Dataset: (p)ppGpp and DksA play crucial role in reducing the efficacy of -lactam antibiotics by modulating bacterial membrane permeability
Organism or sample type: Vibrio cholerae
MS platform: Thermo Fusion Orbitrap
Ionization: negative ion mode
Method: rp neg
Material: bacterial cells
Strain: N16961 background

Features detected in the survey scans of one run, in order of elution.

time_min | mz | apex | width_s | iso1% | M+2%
12.35 | 543.846 | 4.1e3 | 16 | - | -
12.35 | 566.903 | 3.8e3 | 23 | - | -
12.38 | 154.974 | 3.0e4 | 43 | - | -
12.38 | 91.013 | 1.5e4 | 18 | - | -
12.38 | 136.863 | 7.3e3 | 12 | - | -
12.38 | 172.958 | 6.6e3 | 43 | - | -
12.38 | 196.947 | 6.3e3 | 28 | - | -
12.38 | 444.891 | 6.2e3 | 39 | - | -
12.38 | 486.903 | 5.3e3 | 46 | - | -
12.38 | 254.939 | 4.9e3 | 12 | - | -
12.38 | 248.887 | 4.2e3 | 46 | - | -
12.41 | 90.993 | 1.4e4 | 64 | - | -
12.41 | 112.999 | 1.2e4 | 48 | - | -
12.41 | 536.884 | 1.0e4 | 39 | - | -
12.41 | 537.901 | 9.4e3 | 66 | - | -
12.41 | 447.919 | 5.6e3 | 37 | - | -
12.41 | 656.886 | 4.1e3 | 30 | - | -
12.44 | 280.938 | 1.4e4 | 32 | - | -
12.44 | 588.898 | 9.2e3 | 37 | - | -
12.44 | 459.884 | 8.1e3 | 27 | - | -
12.44 | 166.994 | 6.8e3 | 28 | - | -
12.44 | 317.951 | 5.9e3 | 28 | - | -
12.44 | 202.961 | 4.6e3 | 28 | - | -
12.44 | 163.040 | 3.8e3 | 11 | - | -
12.44 | 315.934 | 3.0e3 | 14 | - | -
12.47 | 104.954 | 2.9e4 | 19 | - | -
12.47 | 520.911 | 1.5e4 | 51 | - | -
12.47 | 201.932 | 8.9e3 | 19 | - | -
12.47 | 114.990 | 8.3e3 | 18 | - | -
12.47 | 298.944 | 4.8e3 | 30 | - | -
12.47 | 250.145 | 4.2e3 | 12 | - | -
12.47 | 253.919 | 4.1e3 | 12 | - | -
12.50 | 452.923 | 2.5e4 | 55 | - | -
12.50 | 255.922 | 1.4e4 | 53 | - | -
12.50 | 527.872 | 5.9e3 | 48 | - | -
12.50 | 373.914 | 2.8e3 | 9 | - | -
12.52 | 605.888 | 5.1e3 | 55 | - | -
12.52 | 460.856 | 4.2e3 | 14 | - | -
12.52 | 672.859 | 3.9e3 | 14 | - | -
12.52 | 179.035 | 3.8e3 | 14 | - | -
12.52 | 218.963 | 3.5e3 | 16 | - | -
12.52 | 130.979 | 3.4e3 | 21 | - | -
12.55 | 214.953 | 6.0e3 | 66 | - | -
12.55 | 507.876 | 4.8e3 | 21 | - | -
12.55 | 388.891 | 4.7e3 | 25 | - | -
12.58 | 365.887 | 3.8e3 | 11 | - | -
12.58 | 138.860 | 3.6e3 | 18 | - | -
12.61 | 219.952 | 4.9e3 | 66 | - | -
12.61 | 152.925 | 4.0e3 | 39 | - | -
12.61 | 327.859 | 3.9e3 | 16 | - | -
12.61 | 222.950 | 3.6e3 | 27 | - | -
12.61 | 200.063 | 3.5e3 | 11 | - | -
12.64 | 184.950 | 7.4e3 | 46 | - | -
12.64 | 182.977 | 4.2e3 | 21 | - | -
12.64 | 91.234 | 2.8e3 | 16 | - | -
12.67 | 91.014 | 1.9e4 | 11 | - | -
12.67 | 164.998 | 6.2e3 | 46 | - | -
12.67 | 410.935 | 4.1e3 | 21 | - | -
12.67 | 143.108 | 3.7e3 | 57 | - | -
12.70 | 90.995 | 1.1e4 | 28 | - | -
12.70 | 177.957 | 1.0e4 | 80 | - | -
12.70 | 320.953 | 9.1e3 | 21 | - | -
12.70 | 112.971 | 2.9e3 | 27 | - | -
12.73 | 242.976 | 1.2e4 | 43 | - | -
12.73 | 91.235 | 6.9e3 | 20 | - | -
12.73 | 132.030 | 4.2e3 | 30 | - | -
12.73 | 169.087 | 4.0e3 | 21 | - | -
12.73 | 100.004 | 3.2e3 | 25 | - | -
12.76 | 102.019 | 2.6e4 | 48 | - | -
12.76 | 90.774 | 3.3e3 | 14 | - | -
12.76 | 250.145 | 2.8e3 | 7 | - | -
12.79 | 136.863 | 2.0e4 | 20 | - | -
12.79 | 237.956 | 4.1e3 | 9 | - | -
12.79 | 123.020 | 3.7e3 | 19 | - | -
12.79 | 160.844 | 3.3e3 | 12 | - | -
12.79 | 306.944 | 3.0e3 | 18 | - | -
12.79 | 139.040 | 2.9e3 | 16 | - | -
12.82 | 179.035 | 3.6e3 | 16 | - | -
12.82 | 367.919 | 2.7e3 | 11 | - | -
12.85 | 270.971 | 1.6e4 | 44 | - | -
12.85 | 112.999 | 1.5e4 | 25 | - | -
12.85 | 356.920 | 9.6e3 | 41 | - | -
12.85 | 115.015 | 4.0e3 | 16 | - | -
12.85 | 146.046 | 3.9e3 | 16 | - | -
12.85 | 617.223 | 3.1e3 | 44 | - | -
12.88 | 96.960 | 3.3e4 | 23 | - | -
12.88 | 524.627 | 9.9e3 | 9 | - | -
12.88 | 314.953 | 4.1e3 | 11 | - | -
12.88 | 199.887 | 3.2e3 | 28 | - | -
12.91 | 174.829 | 6.5e3 | 23 | - | -
12.91 | 229.960 | 4.5e3 | 68 | - | -
12.91 | 132.030 | 3.9e3 | 48 | - | -
12.91 | 260.932 | 3.3e3 | 23 | - | -
12.91 | 215.010 | 2.8e3 | 12 | - | -
12.94 | 136.863 | 1.8e4 | 18 | - | -
12.94 | 91.014 | 1.4e4 | 11 | - | -
12.94 | 203.886 | 4.6e3 | 32 | - | -
12.94 | 420.251 | 4.6e3 | 46 | - | -
12.94 | 482.900 | 4.5e3 | 53 | - | -
12.94 | 238.937 | 4.2e3 | 60 | - | -
12.94 | 418.889 | 3.0e3 | 21 | - | -
12.94 | 135.031 | 3.0e3 | 21 | - | -
12.94 | 153.900 | 2.9e3 | 11 | - | -
12.97 | 134.047 | 3.3e4 | 41 | - | -
12.97 | 91.011 | 1.2e4 | 12 | - | -
12.97 | 606.655 | 3.6e3 | 16 | - | -
13.00 | 595.664 | 2.1e4 | 75 | 61 | -
13.00 | 362.935 | 5.0e3 | 71 | - | -
13.00 | 392.869 | 4.1e3 | 22 | - | -
13.00 | 440.912 | 4.0e3 | 29 | - | -
13.00 | 348.928 | 2.9e3 | 18 | - | -
13.00 | 124.040 | 2.7e3 | 25 | - | -
13.03 | 91.235 | 7.1e3 | 23 | - | -
13.03 | 354.945 | 4.0e3 | 64 | - | -
13.06 | 286.919 | 4.0e3 | 21 | - | -
13.06 | 392.931 | 3.9e3 | 14 | - | -
13.06 | 408.887 | 2.7e3 | 18 | - | -
13.09 | 238.957 | 4.9e3 | 36 | - | -
13.09 | 377.005 | 4.3e3 | 28 | - | -
13.09 | 245.951 | 4.2e3 | 37 | - | -
13.09 | 525.128 | 3.9e3 | 27 | - | -
13.09 | 318.930 | 3.7e3 | 59 | - | -
13.09 | 403.908 | 3.3e3 | 12 | - | -
13.12 | 159.879 | 4.5e3 | 7 | - | -
13.12 | 158.046 | 3.2e3 | 12 | - | -
13.12 | 438.874 | 3.2e3 | 18 | - | -
13.12 | 221.903 | 2.6e3 | 12 | - | -
13.15 | 117.019 | 2.8e4 | 39 | - | -
13.15 | 196.944 | 1.4e4 | 55 | - | -
13.15 | 106.993 | 5.3e3 | 53 | - | -
13.15 | 174.829 | 5.2e3 | 32 | - | -
13.15 | 406.903 | 5.1e3 | 52 | - | -
13.15 | 204.925 | 3.8e3 | 11 | - | -
13.15 | 444.890 | 3.5e3 | 27 | - | -
13.15 | 376.904 | 3.4e3 | 21 | - | -
13.15 | 361.873 | 2.9e3 | 9 | - | -
13.17 | 249.905 | 3.6e3 | 20 | - | -
13.17 | 196.947 | 2.9e3 | 23 | - | -
13.17 | 229.964 | 2.7e3 | 29 | - | -
13.20 | 112.999 | 1.2e4 | 14 | - | -
13.20 | 164.957 | 1.1e4 | 84 | - | -
13.20 | 222.985 | 3.9e3 | 48 | - | -
13.20 | 222.950 | 3.4e3 | 18 | - | -
13.20 | 321.905 | 3.3e3 | 29 | - | -
13.23 | 208.937 | 9.5e3 | 29 | - | -
13.23 | 334.940 | 5.9e3 | 38 | - | -
13.23 | 535.085 | 4.8e3 | 23 | - | -
13.23 | 171.832 | 4.4e3 | 11 | - | -
13.23 | 139.015 | 2.8e3 | 20 | - | -
13.26 | 596.667 | 5.4e3 | 45 | - | -
13.26 | 201.113 | 3.8e3 | 25 | - | -
13.26 | 141.019 | 3.8e3 | 41 | - | -
13.26 | 150.947 | 3.2e3 | 25 | - | -
13.30 | 180.900 | 3.3e4 | 7 | - | -
13.30 | 136.863 | 1.7e4 | 46 | - | -
13.30 | 91.014 | 1.5e4 | 22 | - | -
13.30 | 136.910 | 1.5e4 | 7 | - | -
13.30 | 188.933 | 1.4e4 | 7 | - | -
13.30 | 163.929 | 1.1e4 | 9 | - | -
13.30 | 224.909 | 9.3e3 | 9 | - | -
13.30 | 191.932 | 7.6e3 | 9 | - | -
13.30 | 144.943 | 7.1e3 | 11 | - | -
13.30 | 456.862 | 5.2e3 | 25 | - | -
13.30 | 128.878 | 4.8e3 | 43 | - | -
13.30 | 248.923 | 3.9e3 | 39 | - | -
13.30 | 135.031 | 3.9e3 | 27 | - | -
13.30 | 420.841 | 3.6e3 | 34 | - | -
13.30 | 338.917 | 3.2e3 | 25 | - | -
13.30 | 424.818 | 2.7e3 | 14 | - | -
13.30 | 420.869 | 2.2e3 | 16 | - | -
13.33 | 112.004 | 4.0e3 | 27 | - | -
13.33 | 650.868 | 4.0e3 | 27 | - | -
13.33 | 179.035 | 3.0e3 | 11 | - | -
13.33 | 187.934 | 3.0e3 | 13 | - | -
13.36 | 117.019 | 3.0e4 | 23 | - | -
13.36 | 90.774 | 5.0e3 | 25 | - | -
13.36 | 314.953 | 4.4e3 | 18 | - | -
13.36 | 277.012 | 2.7e3 | 16 | - | -
13.36 | 146.932 | 2.4e3 | 13 | - | -
13.39 | 167.973 | 3.3e3 | 16 | - | -
13.39 | 107.994 | 3.2e3 | 16 | - | -
13.39 | 159.982 | 3.2e3 | 32 | - | -
13.42 | 386.917 | 5.8e3 | 48 | - | -
13.42 | 173.118 | 4.8e3 | 62 | - | -
13.42 | 297.901 | 4.3e3 | 30 | - | -
13.42 | 367.907 | 3.8e3 | 16 | - | -
13.42 | 203.844 | 2.8e3 | 29 | - | -
13.45 | 200.965 | 5.0e3 | 68 | - | -
13.45 | 130.957 | 3.2e3 | 11 | - | -
13.45 | 385.880 | 2.6e3 | 18 | - | -
13.45 | 357.873 | 2.4e3 | 9 | - | -
13.47 | 416.847 | 3.9e3 | 14 | - | -
13.47 | 146.983 | 2.7e3 | 20 | - | -
13.50 | 286.919 | 4.1e3 | 18 | - | -
13.50 | 403.879 | 4.0e3 | 11 | - | -
13.50 | 118.931 | 3.7e3 | 11 | - | -
13.50 | 221.903 | 3.4e3 | 28 | - | -
13.50 | 214.953 | 2.6e3 | 14 | - | -
13.53 | 91.235 | 5.4e3 | 25 | - | -
13.53 | 486.903 | 3.2e3 | 37 | - | -
